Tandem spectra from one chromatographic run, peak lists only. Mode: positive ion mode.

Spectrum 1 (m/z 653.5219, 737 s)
strong (>30%): 337.1029 653.5268
medium (5-30%): 87.0449 97.0662 117.0894 123.0819 127.1120 149.1344 199.1497 204.0329 227.1775 246.2836 267.2162 286.2986 291.2996 309.2740 338.1016 339.1076 343.2203 345.2409 369.2362 370.2407 373.2340 383.3238 403.7854 417.2411 650.4977 651.5367

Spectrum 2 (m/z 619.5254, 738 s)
strong (>30%): 619.5215
medium (5-30%): 147.1148 180.9884 309.2771 310.2817 333.2046
weak (<5%): 125.0966 149.1337 151.1108 167.0684 191.1543 199.0023 202.1331 210.1194 219.1345 233.1475 237.0521 249.2578 265.1088 275.1588 302.2280 305.1876 311.2934 334.2053 380.2104 471.4551 477.3841 617.4890

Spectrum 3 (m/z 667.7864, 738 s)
strong (>30%): 447.2949 664.5529 665.5628 667.7884
medium (5-30%): 115.0784 117.0912 157.1023 157.1199 175.1280 186.1241 233.1725 281.1369 313.1951 325.1973 365.1357 380.2380 387.2374 389.2482 409.2645 409.7643 438.2847 448.2967 467.3073 467.8169 505.3298 525.3508 563.3726 621.4176

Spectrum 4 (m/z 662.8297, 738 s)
strong (>30%): 115.0764 117.0904 157.1195 175.1322 215.1432 233.1740 291.2136 309.2774 310.2808 311.2880 389.2539 447.2936 505.3318 563.3769 621.4133
medium (5-30%): 157.1014 186.1199 244.1659 313.2056 331.2217 380.2399 438.2805 467.3098 496.8312 564.3809 622.4182 659.5287 660.5162

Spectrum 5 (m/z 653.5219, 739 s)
strong (>30%): 337.1023 653.5297
medium (5-30%): 127.1105 256.2273 338.1089 343.1911 369.2371 371.2518 621.4188 651.4967 651.5529
weak (<5%): 81.1050 99.0825 159.1213 221.1523 225.1629 245.1913 250.1013 309.2743 314.1900 322.2525 337.0312 343.2222 345.2329 372.2510 397.3016 411.3575 650.5317

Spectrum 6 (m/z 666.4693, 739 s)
strong (>30%): 175.1326 233.1745 389.2476 447.2890 505.3288 563.3752 663.5504 664.5523
medium (5-30%): 117.0910 157.1216 186.1236 215.1472 244.1680 273.1873 291.2140 302.2078 351.2266 365.1346 380.2443 387.2326 409.2679 409.7670 438.2858 496.3320 506.3417 525.3529 561.3563 621.4176

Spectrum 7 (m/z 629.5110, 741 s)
strong (>30%): 283.2621 345.2386 629.5113
medium (5-30%): 121.0641 283.2246 284.2610 317.1744 319.1863 325.2032 343.2298 346.2399
weak (<5%): 147.1145 199.1462 217.1318 233.0724 251.1340 283.3098 286.0040 291.1860 308.2621 311.3041 315.1606 325.2821 326.2136 326.2654 372.2458 389.2617 615.5012

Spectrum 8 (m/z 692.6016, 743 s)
strong (>30%): 255.2309
medium (5-30%): 233.0738 256.2367 283.2599 284.2663 297.2738 667.4453 667.7830 668.1191 689.5422 692.6053
weak (<5%): 125.1257 149.1402 207.1334 227.2344 260.1734 299.2522 309.2797 340.3228 349.2898 390.2752 397.3580 409.2912 493.3708 584.3932 622.5372 668.4592 690.5242

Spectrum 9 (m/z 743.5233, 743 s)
strong (>30%): 741.5806
medium (5-30%): 108.0852 117.0904 157.1208 175.1321 215.1470 233.1723 244.1641 291.2129 331.2186 363.9088 380.2432 389.2541 409.7719 447.2907 448.2934 496.3159 496.8355 504.3286 505.3325 506.3408 550.8812 563.3779 621.4216 679.4613 737.4989 739.5748 740.5999

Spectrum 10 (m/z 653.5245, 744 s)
strong (>30%): 337.1035 653.5320
medium (5-30%): 157.1204 311.1950 338.1052 343.2227 369.2429 370.2423 371.2494 651.5328
weak (<5%): 107.0952 111.0773 135.1180 137.1358 151.1476 183.1184 206.1355 221.1528 228.1608 309.2744 315.1511 339.1855 343.1808 345.2412 409.3267 409.7778 425.3284 649.4066

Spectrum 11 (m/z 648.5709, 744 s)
strong (>30%): 255.2293 337.1023
medium (5-30%): 133.1050 193.1540 203.1801 256.2330 283.2609 338.1097 505.3351 621.4288 645.5091
weak (<5%): 91.0522 109.0637 119.0843 133.0864 152.1082 157.1296 183.1069 190.8697 225.1580 269.2563 291.2157 349.2766 369.2007 371.7425 395.3500 409.7659 646.5143

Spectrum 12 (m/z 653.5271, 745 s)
strong (>30%): 337.1036 653.5308
medium (5-30%): 157.1183 175.1280 233.1748 283.2579 338.1084 343.2204 369.2340 383.3157 651.5429
weak (<5%): 93.0723 109.1002 159.1228 167.1041 175.1478 190.0231 226.9516 232.1025 255.2294 256.2280 311.1955 337.0648 359.2111 367.2225 370.2411 553.3738 611.4152

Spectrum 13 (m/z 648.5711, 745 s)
strong (>30%): 255.2290 337.1037 338.1070
medium (5-30%): 101.0621 107.0871 109.1007 117.0935 175.1327 186.1175 199.1458 256.2331 279.1182 283.2596 361.2360 367.2216 389.2529 395.2549 645.5264 646.4999
weak (<5%): 139.0696 147.1169 165.0872 239.1617 251.1610 309.2751 323.1811 421.9236 526.3609

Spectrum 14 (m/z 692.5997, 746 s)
strong (>30%): 255.2316 256.2355
medium (5-30%): 137.1328 283.2642 284.2602 297.2767 309.1951 667.4547 667.7984 668.1103 689.5319 690.5834
weak (<5%): 109.0984 119.0884 125.0950 139.1189 183.1110 185.1348 213.2278 233.1436 298.2840 309.2816 361.2383 384.2294 461.2798 597.4677 668.7726 690.5456

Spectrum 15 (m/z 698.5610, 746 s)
strong (>30%): 698.5614
medium (5-30%): 93.0695 111.1189 115.0742 151.1097 199.1235 215.0290 226.9510 255.2347 265.1402 283.2634 337.1077 359.2160 369.2447 383.2171 383.3159 385.2328 387.2421 389.2330 415.2741 631.4596 632.5570 633.5050 695.5200 695.5715 695.6620 696.5119 696.5657

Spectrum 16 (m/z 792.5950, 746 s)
strong (>30%): 792.5953
medium (5-30%): 115.0745 117.0885 147.1127 151.1072 175.1332 184.0725 187.1483 226.9475 243.1826 269.2353 307.2598 311.3014 434.3028 447.2909 478.3438 483.2772 483.3457 533.4597 603.4117 659.5275 665.5728 668.0955 788.6419 789.5142 789.5749 790.5807 790.6348

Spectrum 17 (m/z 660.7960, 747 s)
strong (>30%): 117.0914 157.1214 175.1320 233.1737 291.2138 309.2766 311.2924 389.2480 447.2923 505.3336 563.3763 621.4173
medium (5-30%): 87.0454 115.0739 159.1384 186.1217 195.1493 234.1778 267.1559 310.2790 349.2579 367.2692 390.2521 427.2938 465.3449 503.3170 564.3835 658.5262

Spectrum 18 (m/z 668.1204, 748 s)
strong (>30%): 175.1325 186.1229 389.2513 409.2641 438.2835 447.2920 505.3313 563.3743 621.4149 668.1217
medium (5-30%): 117.0904 215.1438 233.1735 244.1655 273.1832 313.1991 331.2090 380.2421 409.7672 448.2950 467.3085 467.8116 496.3253 496.8298 525.3477 564.3792 622.4209 665.5656

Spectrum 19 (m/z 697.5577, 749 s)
strong (>30%): 697.5560
medium (5-30%): 255.2293 257.2395 695.5167 695.5839
weak (<5%): 177.2148 197.0193 256.2331 259.2278 267.1567 273.1797 283.2631 298.2631 345.2413 347.2495 361.2292 366.2348 383.2134 384.2137 385.2318 397.2812 414.2674 487.8271 631.4646 633.5010 636.5430 648.1078 677.7754

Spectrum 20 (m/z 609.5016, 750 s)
strong (>30%): 609.5031
medium (5-30%): 105.0707 168.1469 177.1275 177.1618 188.1418 193.1265 224.0646 237.1191 239.0876 243.1375 283.2632 285.0090 299.1653 309.2729 311.1994 325.2132 327.2365 329.2065 337.1046 337.1667 337.2481 359.0259 380.2457 496.3318 605.4623 607.4564 607.4905

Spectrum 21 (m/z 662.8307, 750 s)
strong (>30%): 117.0904 157.1226 175.1327 186.1217 215.1448 233.1743 291.2149 389.2505 447.2923 505.3348 563.3737 621.4171
medium (5-30%): 115.0741 244.1642 273.1874 331.2083 380.2439 409.2652 429.2746 438.2852 448.2967 467.3066 496.3308 503.3138 506.3370 525.3503 564.3777 622.4248

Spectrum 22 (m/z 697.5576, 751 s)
strong (>30%): 697.5577
medium (5-30%): 255.2323 695.5692
weak (<5%): 100.1185 141.0946 151.1144 159.1153 189.1617 207.1404 226.9548 239.1244 256.2299 264.2385 283.2616 293.1925 307.2654 330.2091 331.2024 341.1928 384.2136 410.2640 411.2524 497.3844 507.3425 560.4997 635.5012 653.4412 695.4875

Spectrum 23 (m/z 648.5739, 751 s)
strong (>30%): 255.2308 337.1023
medium (5-30%): 256.2312 283.2635 309.2758 338.1035
weak (<5%): 119.0839 123.1167 127.1148 129.0727 150.1499 155.1068 159.9620 215.1465 255.3088 265.2462 320.1969 334.2903 361.2318 439.2763 447.2941 454.9572 467.3138 473.4091 563.3804 564.3815 634.5308 646.4910

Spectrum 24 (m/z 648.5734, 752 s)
strong (>30%): 255.2290 337.1037
medium (5-30%): 256.2350 283.2602 338.1059
weak (<5%): 83.0553 86.0972 110.0713 119.0865 151.1137 152.1370 163.1417 171.1142 175.1377 215.1791 227.2047 297.2750 309.2782 319.1993 340.2230 349.2645 351.2158 380.7545 393.2700 438.7917 524.4749 563.3865 583.4648

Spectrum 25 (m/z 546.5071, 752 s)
strong (>30%): 283.2603
medium (5-30%): 159.1111 195.9690 283.3121 284.2655 314.1533 337.1006 371.2303 414.3071 434.1635
weak (<5%): 227.1841 235.0826 237.2181 239.2348 285.2740 531.3963

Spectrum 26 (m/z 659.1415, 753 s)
strong (>30%): 117.0900 175.1322 233.1752 309.2799 311.2935 447.2973 657.4986
medium (5-30%): 115.0743 157.1197 176.1340 186.1221 193.1418 204.1544 231.1549 251.1883 291.2160 310.2839 389.2459 409.2713 425.3139 438.2781 505.3340 545.3918 558.4239 563.3741 583.3865 616.4495 655.5214

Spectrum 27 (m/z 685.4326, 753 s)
strong (>30%): 685.4382
medium (5-30%): 175.1341 225.1796 264.2420 280.2596 300.2838 343.2384 382.2633 389.2231 403.2581 408.7624 437.2692 447.2874 503.3198 667.4625 682.5475 683.4816 683.5530
weak (<5%): 135.1173 157.1018 163.0861 170.1050 255.1562 282.2802 345.2459 468.8018 480.4071 581.4585

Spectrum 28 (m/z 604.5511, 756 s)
strong (>30%): 255.2293
medium (5-30%): 157.1200 177.1247 193.0883 256.2337 283.2644 284.2687 337.1088 352.7993 365.1371 369.1235 438.7862 467.2995 601.3185
weak (<5%): 128.1499 147.0153 191.0000 255.2928 261.2403 309.2753 319.2305 365.1805 389.2548 409.3872 438.2803 448.3102 525.3509 547.4579

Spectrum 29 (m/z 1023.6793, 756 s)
strong (>30%): 365.1342 989.6968
medium (5-30%): 195.1335 203.1752 231.1622 255.2042 337.1047 366.1372 418.3305 431.2367 488.8723 591.3616 616.4146 653.5698 663.4626 664.4455 685.4320 722.0837 793.5260 820.5737 945.1956 990.1923 990.6723 990.7076 991.6760 1009.7545 1019.1928 1021.7924

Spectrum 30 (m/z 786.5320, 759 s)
strong (>30%): 124.0867
medium (5-30%): 125.0851 307.2627
weak (<5%): 87.0920 95.0882 108.0551 125.1044 135.1181 159.1254 173.0742 175.1380 191.0284 262.2496 265.1568 267.1524 277.2240 281.2671 351.2047 437.7909 474.1516 479.3503 604.5701 727.4246 783.6314 783.8701 784.1820 784.5361

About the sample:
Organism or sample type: Homo sapiens
Mass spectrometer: maXis
Study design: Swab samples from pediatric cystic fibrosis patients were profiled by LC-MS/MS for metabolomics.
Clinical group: pediatric cystic fibrosis
Method: maXis LC-MS/MS
Data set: Pediatric CF samples
Tags: Cystic fibrosis, pediatric
